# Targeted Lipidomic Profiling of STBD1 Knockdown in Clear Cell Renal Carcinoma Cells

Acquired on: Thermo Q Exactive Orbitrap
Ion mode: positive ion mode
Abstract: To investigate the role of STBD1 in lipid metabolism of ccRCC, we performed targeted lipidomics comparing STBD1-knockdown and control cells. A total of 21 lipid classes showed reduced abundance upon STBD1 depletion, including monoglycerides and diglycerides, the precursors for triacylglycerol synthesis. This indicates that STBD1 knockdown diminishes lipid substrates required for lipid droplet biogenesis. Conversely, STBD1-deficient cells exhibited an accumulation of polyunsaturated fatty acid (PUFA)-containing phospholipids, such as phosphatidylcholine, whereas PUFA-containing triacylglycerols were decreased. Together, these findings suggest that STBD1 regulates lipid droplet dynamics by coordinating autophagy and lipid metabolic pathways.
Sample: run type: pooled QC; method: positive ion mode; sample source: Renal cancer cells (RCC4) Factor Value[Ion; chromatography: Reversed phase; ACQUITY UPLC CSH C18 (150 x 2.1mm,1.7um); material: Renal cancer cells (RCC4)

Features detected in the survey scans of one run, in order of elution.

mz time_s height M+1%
269.2472 966 6.1e4 -
576.4181 966 5.7e4 -
813.6945 968 7.7e5 50
839.7099 968 6.9e5 63
338.0926 968 1.1e5 -
606.5537 968 9.3e4 -
493.0171 968 7.1e4 -
439.3821 968 7.0e4 -
537.4880 968 6.2e4 -
761.5888 968 5.9e4 -
571.4611 968 5.3e4 -
227.2001 968 5.2e4 -
281.2109 968 4.5e4 -
580.5378 968 4.2e4 -
318.3001 968 3.8e4 -
860.7707 970 7.8e5 69
1466.4202 970 5.2e5 133
865.7257 970 4.6e5 49
1469.4193 970 4.6e5 -
526.4319 970 1.6e5 36
424.3631 970 1.3e5 -
1472.9622 970 7.6e4 -
563.5036 970 7.3e4 -
685.4363 970 6.5e4 -
276.1955 970 4.9e4 -
242.1202 970 3.7e4 -
383.3308 971 2.5e5 30
979.7732 971 1.3e5 55
512.4161 971 1.1e5 -
591.5356 971 8.8e4 -
255.2315 971 7.6e4 -
665.4609 971 6.4e4 -
483.4088 971 6.0e4 -
1463.0628 971 5.3e4 -
408.3683 971 5.1e4 -
886.7862 973 3.8e5 -
945.7309 973 2.7e5 -
891.7418 973 2.3e5 -
981.7893 973 1.9e5 -
928.8100 973 1.6e5 -
